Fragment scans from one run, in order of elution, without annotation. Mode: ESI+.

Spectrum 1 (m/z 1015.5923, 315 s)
Big peaks (33-100%): 462.264 464.280 465.286 482.290 498.282 500.301 | Mid-size peaks (8-33%): 463.268 480.277 483.286 501.308 516.295 517.302 522.288 999.614

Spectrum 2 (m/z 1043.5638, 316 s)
Big peaks (33-100%): 464.280 522.283 544.267 | Mid-size peaks (8-33%): 126.024 339.269 465.300 481.283 482.286 500.297 523.289 524.278 538.272 545.267 546.274

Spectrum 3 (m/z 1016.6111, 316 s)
Big peaks (33-100%): 464.281 482.292 500.302 522.285 | Mid-size peaks (8-33%): 462.267 465.282 480.276 483.288 498.292 499.289 501.300 516.300 523.295 | Small peaks (0-8%): 999.614

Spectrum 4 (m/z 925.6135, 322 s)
Big peaks (33-100%): 462.265 464.281 465.286 480.278 482.287 500.302 922.010 | Mid-size peaks (8-33%): 481.273 498.281 499.289 501.304 517.325 522.284 923.015

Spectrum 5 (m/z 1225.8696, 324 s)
Big peaks (33-100%): 373.272 817.581 818.582 | Mid-size peaks (8-33%): 355.261 374.273 391.283 799.572 819.592 | Small peaks (0-8%): 356.264 375.280 392.296 781.562 800.574 820.588

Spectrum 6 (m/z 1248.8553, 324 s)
Big peaks (33-100%): 431.274 839.562 840.567 | Mid-size peaks (8-33%): 373.269 426.318 427.326 428.322 432.279 818.586 819.586 820.590 835.610 836.614 841.570

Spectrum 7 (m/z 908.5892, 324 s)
Big peaks (33-100%): 464.280 482.291 | Mid-size peaks (8-33%): 465.281 466.278 483.293 500.300 | Small peaks (0-8%): 136.078 339.265 462.271 480.276 484.292 498.336 501.310 502.305

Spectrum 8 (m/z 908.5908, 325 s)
Big peaks (33-100%): 464.282 465.283 | Mid-size peaks (8-33%): 466.276 482.294 500.302 501.302 | Small peaks (0-8%): 86.099 129.102 159.091 453.254 467.303 480.277 483.297 498.286

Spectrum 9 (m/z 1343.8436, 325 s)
Big peaks (33-100%): 839.566 840.569 | Mid-size peaks (8-33%): 355.257 373.269 522.287 523.288 524.279 544.256 841.579 1309.023 1322.172 | Small peaks (0-8%): 428.337 464.282 487.264

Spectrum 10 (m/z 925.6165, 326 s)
Big peaks (33-100%): 464.277 500.301 922.007 | Mid-size peaks (8-33%): 462.269 463.260 465.286 480.275 482.288 483.291 498.280 501.301 522.282 923.016 924.013

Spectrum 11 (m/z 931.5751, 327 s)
Big peaks (33-100%): 522.285 523.291 | Mid-size peaks (8-33%): 504.274 | Small peaks (0-8%): 129.105 187.145 462.256 464.281 465.278 505.278 506.271 520.258 522.236 524.293 524.373

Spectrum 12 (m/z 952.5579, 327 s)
Big peaks (33-100%): 544.263 545.262 | Mid-size peaks (8-33%): 129.099 132.103 136.074 229.106 523.281 540.381 546.264 | Small peaks (0-8%): 133.105 375.259 464.275 541.270 942.000

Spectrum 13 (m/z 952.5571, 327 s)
Big peaks (33-100%): 544.267 545.265 | Mid-size peaks (8-33%): 132.104 159.094 256.132 373.269 431.275 464.266 522.286 523.284 542.260 547.270 | Small peaks (0-8%): 524.286 541.261

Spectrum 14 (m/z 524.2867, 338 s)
Big peaks (33-100%): 148.004 486.265 | Mid-size peaks (8-33%): 132.102 213.160 214.141 227.135 337.250 397.263 468.354 487.269 504.270 | Small peaks (0-8%): 147.118 150.004 211.147

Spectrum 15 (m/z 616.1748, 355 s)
Big peaks (33-100%): 462.261 616.178 | Mid-size peaks (8-33%): 135.005 148.005 184.069 227.177 255.209 337.249 338.248 463.271 484.255 502.255 557.163 558.158

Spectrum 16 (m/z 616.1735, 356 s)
Big peaks (33-100%): 462.268 557.163 616.174 | Mid-size peaks (8-33%): 135.002 148.007 184.074 337.248 338.255 395.238 463.271 480.279 484.246 558.182 570.217

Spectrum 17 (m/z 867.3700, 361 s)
Big peaks (33-100%): 453.165 | Mid-size peaks (8-33%): 110.074 437.194 454.170 455.171 | Small peaks (0-8%): 86.095 100.078 127.039 198.123 221.093 317.207 456.173 769.804 784.588

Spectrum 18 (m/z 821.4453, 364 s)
Big peaks (33-100%): 407.244 437.190 | Mid-size peaks (8-33%): 184.072 438.190 439.204 | Small peaks (0-8%): 130.064 131.054 155.115 178.975 233.085 304.135 333.206 408.238 409.225

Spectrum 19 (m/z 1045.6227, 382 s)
Big peaks (33-100%): 520.338 521.341 | Mid-size peaks (8-33%): 104.108 522.344 542.320 544.335 | Small peaks (0-8%): 184.073 502.330 523.344 543.324 545.340 568.330 1041.686 1042.685

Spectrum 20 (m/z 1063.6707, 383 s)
Big peaks (33-100%): 520.338 542.319 544.337 1063.674 | Mid-size peaks (8-33%): 104.108 184.072 521.341 543.323 545.339 1061.656 | Small peaks (0-8%): 483.248 502.324 522.344 546.345

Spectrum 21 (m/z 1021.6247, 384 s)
Big peaks (33-100%): 520.336 544.335 | Mid-size peaks (8-33%): 104.108 521.340 542.305 543.337 545.340 590.312 | Small peaks (0-8%): 184.072 478.292 502.355 522.344 546.338 568.354

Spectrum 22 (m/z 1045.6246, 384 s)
Big peaks (33-100%): 520.338 521.343 544.338 | Mid-size peaks (8-33%): 104.107 184.074 522.342 542.322 543.326 545.340 546.344 566.326 568.335 569.341 | Small peaks (0-8%): 523.344

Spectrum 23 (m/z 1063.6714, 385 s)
Big peaks (33-100%): 520.339 542.320 544.338 | Mid-size peaks (8-33%): 104.107 184.072 483.245 521.340 543.327 545.342 566.323 1063.675 | Small peaks (0-8%): 520.277 522.350 1061.655

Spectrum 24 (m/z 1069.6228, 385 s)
Big peaks (33-100%): 520.338 521.338 542.321 544.335 | Mid-size peaks (8-33%): 104.110 184.073 361.271 502.288 543.325 545.340 567.335 568.336 569.345 590.319

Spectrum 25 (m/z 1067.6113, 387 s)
Big peaks (33-100%): 520.339 | Mid-size peaks (8-33%): 104.107 184.074 521.346 542.320 544.333 545.339 546.282 | Small peaks (0-8%): 361.273 522.279 522.351 543.328 568.341 1063.672

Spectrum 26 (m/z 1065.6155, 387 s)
Big peaks (33-100%): 520.339 544.343 | Mid-size peaks (8-33%): 104.108 184.072 496.338 521.341 542.320 543.320 545.339 | Small peaks (0-8%): 483.248 518.330 546.286 568.337 1063.664

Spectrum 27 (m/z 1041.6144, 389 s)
Big peaks (33-100%): 184.073 496.338 518.323 520.335 | Mid-size peaks (8-33%): 104.107 497.340 519.324 521.343 542.317 543.326 544.336 | Small peaks (0-8%): 185.076 459.245 1038.646

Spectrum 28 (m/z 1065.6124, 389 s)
Big peaks (33-100%): 184.069 496.336 518.323 520.338 | Mid-size peaks (8-33%): 104.108 497.344 519.318 521.336 542.326 543.325 544.339 566.316 568.335 1061.668

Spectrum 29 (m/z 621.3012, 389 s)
Big peaks (33-100%): 184.073 362.273 393.969 477.989 540.003 558.032 | Mid-size peaks (8-33%): 131.087 133.103 155.011 185.130 203.177 261.042 361.275 415.966

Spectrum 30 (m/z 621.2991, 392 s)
Big peaks (33-100%): 184.071 477.990 540.004 | Mid-size peaks (8-33%): 143.089 151.075 261.031 269.222 274.940 362.272 413.965 415.968 455.986 475.988 558.016

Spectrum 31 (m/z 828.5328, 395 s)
Big peaks (33-100%): 104.107 459.246 518.320 | Mid-size peaks (8-33%): 519.324 | Small peaks (0-8%): 184.074 262.087 263.226 357.979 460.249 496.343 497.345 520.326 570.277 727.405

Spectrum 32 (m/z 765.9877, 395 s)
Big peaks (33-100%): 518.320 | Mid-size peaks (8-33%): 104.107 459.246 519.322 | Small peaks (0-8%): 184.073 460.249 461.249 496.340 518.245 519.263 520.330 542.318 762.971 763.594

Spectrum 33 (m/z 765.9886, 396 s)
Big peaks (33-100%): 518.320 | Mid-size peaks (8-33%): 104.108 459.245 519.324 | Small peaks (0-8%): 105.110 159.079 184.072 459.119 460.256 479.318 496.341 520.324 683.309 762.617

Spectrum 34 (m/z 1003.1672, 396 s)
Big peaks (33-100%): 496.336 518.321 | Mid-size peaks (8-33%): 104.107 184.071 480.308 497.347 520.331 542.334 568.337 991.658 992.678 | Small peaks (0-8%): 455.142 498.346 519.321

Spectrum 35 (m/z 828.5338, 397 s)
Big peaks (33-100%): 104.107 518.319 | Mid-size peaks (8-33%): 459.247 460.250 519.326 | Small peaks (0-8%): 105.112 106.050 146.981 184.072 187.037 215.072 361.261 431.287 520.336

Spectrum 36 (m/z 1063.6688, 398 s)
Big peaks (33-100%): 496.339 518.320 | Mid-size peaks (8-33%): 104.109 459.241 497.345 519.324 520.321 568.340 | Small peaks (0-8%): 184.082 460.256 478.333 498.346 544.325 567.316

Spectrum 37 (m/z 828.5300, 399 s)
Big peaks (33-100%): 518.317 | Mid-size peaks (8-33%): 104.108 184.074 459.248 496.336 519.321 | Small peaks (0-8%): 146.981 215.073 313.274 323.195 460.248 520.326 544.348 574.251

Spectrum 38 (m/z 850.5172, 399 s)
Big peaks (33-100%): 518.320 | Mid-size peaks (8-33%): 104.108 184.075 459.245 496.332 519.321 | Small peaks (0-8%): 251.101 460.252 485.277 518.217 518.267 544.335 568.344 808.005

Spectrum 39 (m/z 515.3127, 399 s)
Big peaks (33-100%): 104.108 459.246 | Mid-size peaks (8-33%): 146.982 | Small peaks (0-8%): 86.099 313.272 314.271 415.218 460.252

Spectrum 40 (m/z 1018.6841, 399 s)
Big peaks (33-100%): 184.073 496.337 518.321 519.324 | Mid-size peaks (8-33%): 104.110 105.110 459.251 497.345 520.325 522.354 523.358 1014.667 1015.659 1018.688

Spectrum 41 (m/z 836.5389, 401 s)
Big peaks (33-100%): 518.319 | Mid-size peaks (8-33%): 104.108 459.248 519.321 | Small peaks (0-8%): 105.113 184.070 460.250 475.210 520.319

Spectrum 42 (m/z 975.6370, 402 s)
Big peaks (33-100%): 496.336 | Mid-size peaks (8-33%): 184.073 497.341 518.330 | Small peaks (0-8%): 104.109 268.132 340.184 341.206 444.202 459.261 498.343 502.293 556.286 906.322

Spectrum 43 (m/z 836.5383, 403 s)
Big peaks (33-100%): 518.320 | Mid-size peaks (8-33%): 104.107 184.074 459.243 460.248 519.324 | Small peaks (0-8%): 105.109 173.113 339.284 476.197 518.214 520.315 522.341 544.328

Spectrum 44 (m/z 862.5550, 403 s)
Big peaks (33-100%): 544.334 | Mid-size peaks (8-33%): 104.107 485.268 518.321 545.337 546.342 | Small peaks (0-8%): 136.076 184.073 361.282 459.250 496.338 519.318 544.285 547.328

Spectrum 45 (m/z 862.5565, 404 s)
Big peaks (33-100%): 544.336 | Mid-size peaks (8-33%): 104.108 485.261 545.339 | Small peaks (0-8%): 184.072 199.098 486.267 487.265 489.336 518.321 519.336 522.351 546.339 582.294

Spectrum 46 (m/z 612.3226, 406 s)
Big peaks (33-100%): 184.072 | Mid-size peaks (8-33%): 86.102 104.110 148.005 337.258 462.259 463.268 485.264 | Small peaks (0-8%): 146.978 164.159 176.992 239.181 293.178 335.244

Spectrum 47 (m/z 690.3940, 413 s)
Big peaks (33-100%): 184.073 | Mid-size peaks (8-33%): 507.330 631.317 | Small peaks (0-8%): 104.110 123.042 196.061 249.073 297.245 341.189 344.222 508.335 629.307 630.481 632.336

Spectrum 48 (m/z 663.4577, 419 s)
Big peaks (33-100%): 184.072 | Mid-size peaks (8-33%): 137.059 343.222 475.342 | Small peaks (0-8%): 176.066 185.073 247.014 270.176 286.980 317.208 475.310 478.332 483.304 622.028

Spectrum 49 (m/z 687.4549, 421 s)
Big peaks (33-100%): 365.204 | Mid-size peaks (8-33%): 365.137 366.208 367.222 | Small peaks (0-8%): 184.073 253.080 325.205 343.226 347.193 349.214 350.209 366.147 368.228

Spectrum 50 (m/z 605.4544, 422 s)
Big peaks (33-100%): 105.071 145.102 183.116 303.228 605.454 | Mid-size peaks (8-33%): 95.086 107.087 119.087 131.085 155.084 169.101 184.074 201.163 239.176

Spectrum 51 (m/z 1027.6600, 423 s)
Big peaks (33-100%): 365.203 389.203 707.422 | Mid-size peaks (8-33%): 366.209 708.417 | Small peaks (0-8%): 341.136 363.186 367.212 383.190 387.188 390.206 705.421 706.365 707.352

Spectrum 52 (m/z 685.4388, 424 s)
Big peaks (33-100%): 365.204 367.224 | Mid-size peaks (8-33%): 184.072 365.131 366.133 366.206 | Small peaks (0-8%): 121.999 253.078 330.998 343.215 349.209 363.185 367.136 368.224

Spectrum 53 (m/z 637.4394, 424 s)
Big peaks (33-100%): 184.071 | Mid-size peaks (8-33%): 125.000 148.001 317.206 318.209 343.221 | Small peaks (0-8%): 137.058 185.070 235.127 250.075 323.145 464.273 540.227 558.246

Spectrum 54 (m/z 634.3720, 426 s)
Big peaks (33-100%): 184.072 | Mid-size peaks (8-33%): 137.061 185.077 317.207 365.203 475.344 | Small peaks (0-8%): 104.108 121.099 123.037 145.080 175.041 325.214 448.302 536.260

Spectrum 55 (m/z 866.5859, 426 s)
Big peaks (33-100%): 546.351 | Mid-size peaks (8-33%): 487.277 547.354 | Small peaks (0-8%): 86.098 146.981 184.074 341.300 488.284 489.283 548.361

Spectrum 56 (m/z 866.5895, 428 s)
Big peaks (33-100%): 546.352 | Mid-size peaks (8-33%): 184.071 487.280 547.354 | Small peaks (0-8%): 104.108 146.982 147.115 185.073 303.237 341.305 365.201 488.277 544.327 548.353

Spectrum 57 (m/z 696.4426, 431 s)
Big peaks (33-100%): 184.074 | Mid-size peaks (8-33%): 185.068 218.073 227.060 313.272 341.308 639.305 | Small peaks (0-8%): 168.138 214.141 337.233 339.302 366.198 386.292 525.358

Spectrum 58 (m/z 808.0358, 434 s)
Big peaks (33-100%): 546.351 | Mid-size peaks (8-33%): 104.109 184.072 547.357 804.552 805.550 | Small peaks (0-8%): 146.980 487.276 524.365 546.273 548.356 745.464 746.479 805.628

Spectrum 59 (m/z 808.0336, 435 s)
Big peaks (33-100%): 184.072 546.350 | Mid-size peaks (8-33%): 104.109 547.356 745.472 804.544 805.549 | Small peaks (0-8%): 149.095 185.086 487.255 487.285 546.281 548.352 806.428

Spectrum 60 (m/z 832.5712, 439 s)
Big peaks (33-100%): 184.072 | Mid-size peaks (8-33%): 146.982 185.076 649.501 | Small peaks (0-8%): 97.104 104.099 175.146 184.043 248.962 313.265 339.289 346.142 546.360 581.283

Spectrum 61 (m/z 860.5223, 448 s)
Big peaks (33-100%): 184.072 | Mid-size peaks (8-33%): 185.074 283.010 | Small peaks (0-8%): 161.114 184.039 251.029 313.264 315.009 337.273 446.117 559.381 560.360 569.225 570.288

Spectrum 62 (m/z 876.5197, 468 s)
Big peaks (33-100%): 184.074 | Mid-size peaks (8-33%): 185.077 806.559 | Small peaks (0-8%): 89.063 135.003 140.071 145.116 176.064 184.016 191.108 403.272 419.262 594.436 812.583

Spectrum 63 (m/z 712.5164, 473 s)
Big peaks (33-100%): 184.073 357.238 358.240 | Mid-size peaks (8-33%): 377.152 377.263 | Small peaks (0-8%): 89.060 109.064 134.089 135.004 185.070 209.073 225.039 361.272 402.152

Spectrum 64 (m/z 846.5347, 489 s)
Big peaks (33-100%): 184.072 | Mid-size peaks (8-33%): 86.097 103.075 133.086 185.077 | Small peaks (0-8%): 107.085 109.065 135.010 177.112 219.163 331.199 489.369 666.642 844.556

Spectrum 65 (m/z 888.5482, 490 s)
Big peaks (33-100%): 184.073 | Mid-size peaks (8-33%): 341.305 627.542 833.453 | Small peaks (0-8%): 121.107 133.090 185.071 191.135 211.141 427.187 577.355 625.523 750.471 754.530

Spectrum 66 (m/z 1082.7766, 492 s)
Big peaks (33-100%): 754.536 755.547 | Mid-size peaks (8-33%): 756.543 | Small peaks (0-8%): 695.478 728.512 728.831 754.645 755.348

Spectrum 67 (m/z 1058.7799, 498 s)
Big peaks (33-100%): 754.536 755.539 | Mid-size peaks (8-33%): 728.510 756.544 | Small peaks (0-8%): 145.111 191.133 279.081 349.202 695.469 696.483 729.537 730.531 733.400 752.270

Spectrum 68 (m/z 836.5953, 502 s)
Big peaks (33-100%): 184.072 | Mid-size peaks (8-33%): 653.472 654.472 777.461 778.472 | Small peaks (0-8%): 146.982 185.075 191.128 649.499 651.450 651.525 652.534 655.483 779.475

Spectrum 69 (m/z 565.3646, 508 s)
Big peaks (33-100%): 565.359 | Mid-size peaks (8-33%): 263.230 435.313 547.334 | Small peaks (0-8%): 95.086 104.112 123.104 150.136 294.254 311.299 315.178 545.476

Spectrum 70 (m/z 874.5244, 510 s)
Big peaks (33-100%): 184.074 | Mid-size peaks (8-33%): 191.126 691.448 815.458 816.456 874.528 | Small peaks (0-8%): 103.080 129.089 133.087 177.110 185.078 692.456 693.458 817.470

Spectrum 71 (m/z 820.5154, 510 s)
Big peaks (33-100%): 184.073 | Mid-size peaks (8-33%): 133.088 147.099 185.077 235.152 637.443 662.463 754.529 755.540 761.438 | Small peaks (0-8%): 189.109 189.147 205.141 635.495

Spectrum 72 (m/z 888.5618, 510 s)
Big peaks (33-100%): 184.073 | Mid-size peaks (8-33%): 133.085 191.127 627.525 629.555 634.358 754.525 | Small peaks (0-8%): 131.104 134.064 147.106 177.114 205.143 213.109 418.263

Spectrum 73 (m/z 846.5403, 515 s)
Big peaks (33-100%): 184.073 | Mid-size peaks (8-33%): 89.063 133.086 159.137 177.113 185.075 385.272 476.262 667.454 684.660 846.550 | Small peaks (0-8%): 197.113 512.381 791.432

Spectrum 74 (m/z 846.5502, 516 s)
Big peaks (33-100%): 184.074 | Mid-size peaks (8-33%): 133.090 134.999 791.444 | Small peaks (0-8%): 143.086 146.986 147.105 191.125 213.111 283.175 313.270 563.332 685.485 733.599

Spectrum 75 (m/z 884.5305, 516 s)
Big peaks (33-100%): 184.074 | Mid-size peaks (8-33%): 147.100 191.129 205.142 270.975 283.021 485.322 882.584 | Small peaks (0-8%): 102.053 163.037 305.978 321.230 880.527 882.501

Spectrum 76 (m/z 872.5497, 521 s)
Big peaks (33-100%): 184.074 | Mid-size peaks (8-33%): 133.087 177.114 185.074 203.167 | Small peaks (0-8%): 147.102 179.076 179.100 191.130 205.142 270.978 307.106 804.575 805.562

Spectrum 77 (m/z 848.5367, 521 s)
Big peaks (33-100%): 184.073 | Mid-size peaks (8-33%): 89.064 133.084 185.080 191.130 791.453 | Small peaks (0-8%): 147.103 177.113 187.135 205.140 313.260 669.467 780.537 846.535

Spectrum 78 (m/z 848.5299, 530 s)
Big peaks (33-100%): 184.073 | Mid-size peaks (8-33%): 133.083 147.101 191.129 780.541 | Small peaks (0-8%): 146.984 159.133 283.994 315.175 385.317 651.410 669.478 755.432 828.544

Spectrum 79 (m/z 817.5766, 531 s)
Big peaks (33-100%): 184.072 630.476 | Mid-size peaks (8-33%): 631.481 754.470 755.476 813.549 814.550 | Small peaks (0-8%): 133.085 146.983 185.077 629.476 633.448 756.476 815.556

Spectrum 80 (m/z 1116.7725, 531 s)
Big peaks (33-100%): 812.537 813.549 | Mid-size peaks (8-33%): 540.305 753.462 754.528 780.557 814.553 834.526 | Small peaks (0-8%): 157.117 754.449 755.520 781.549 784.576 837.540

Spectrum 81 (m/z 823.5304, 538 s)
Big peaks (33-100%): 184.072 | Mid-size peaks (8-33%): 89.064 101.062 129.090 133.087 146.981 147.101 159.136 177.111 184.047 191.128 249.175 695.454 754.532

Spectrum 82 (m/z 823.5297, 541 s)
Big peaks (33-100%): 184.074 | Mid-size peaks (8-33%): 117.093 133.087 135.003 145.123 146.981 147.104 177.112 185.079 191.126 205.145 221.138 696.461 754.540

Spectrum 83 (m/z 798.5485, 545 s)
Big peaks (33-100%): 184.072 | Mid-size peaks (8-33%): 133.086 177.112 191.125 | Small peaks (0-8%): 89.061 101.066 117.093 145.121 164.008 184.031 185.075 205.135 780.545 796.555

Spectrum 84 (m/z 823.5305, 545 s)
Big peaks (33-100%): 184.072 | Mid-size peaks (8-33%): 89.061 133.085 146.984 147.101 177.111 185.069 191.124 203.166 213.107 215.141 235.152 754.529 821.557

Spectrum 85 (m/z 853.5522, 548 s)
Big peaks (33-100%): 184.072 | Mid-size peaks (8-33%): 133.085 147.101 177.111 851.512 | Small peaks (0-8%): 117.094 159.135 185.078 189.108 191.129 192.136 205.144 235.143 850.498

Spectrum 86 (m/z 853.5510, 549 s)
Big peaks (33-100%): 184.073 | Mid-size peaks (8-33%): 103.075 129.091 133.088 134.093 189.142 191.130 | Small peaks (0-8%): 145.124 147.102 174.123 177.112 213.109 235.154 673.405

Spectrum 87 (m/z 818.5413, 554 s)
Big peaks (33-100%): 184.073 | Mid-size peaks (8-33%): 133.085 177.108 185.075 191.126 814.568 815.571 | Small peaks (0-8%): 89.062 101.061 186.080 205.141 753.595 754.533 816.572

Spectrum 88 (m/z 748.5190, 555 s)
Big peaks (33-100%): 184.073 | Mid-size peaks (8-33%): 97.103 133.088 147.104 164.008 177.113 185.076 191.130 199.096 205.145 213.114 221.140 361.260 363.291

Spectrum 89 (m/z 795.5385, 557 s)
Big peaks (33-100%): 184.074 | Mid-size peaks (8-33%): 89.063 101.060 133.088 145.121 147.104 185.073 191.127 216.134 755.502 780.556 791.540 792.586 793.596

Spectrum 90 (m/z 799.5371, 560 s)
Big peaks (33-100%): 184.073 | Mid-size peaks (8-33%): 133.089 146.981 147.101 159.136 177.114 185.079 191.130 | Small peaks (0-8%): 89.059 103.075 161.116 205.139 313.275 796.539

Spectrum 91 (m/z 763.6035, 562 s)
Big peaks (33-100%): 184.072 | Mid-size peaks (8-33%): 185.075 | Small peaks (0-8%): 89.058 133.084 146.128 147.101 177.109 191.114 221.133 627.534 759.572 760.555 761.572 763.600

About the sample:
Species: Mus musculus
Mass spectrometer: maXis 4G
Study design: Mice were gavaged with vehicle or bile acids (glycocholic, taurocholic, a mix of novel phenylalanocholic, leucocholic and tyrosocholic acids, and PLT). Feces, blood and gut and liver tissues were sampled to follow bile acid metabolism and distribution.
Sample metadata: material: blood; treatment: glycocholic acid gavage; extract: methanol-water (7:3)
Title: Bile acids gavage experiment
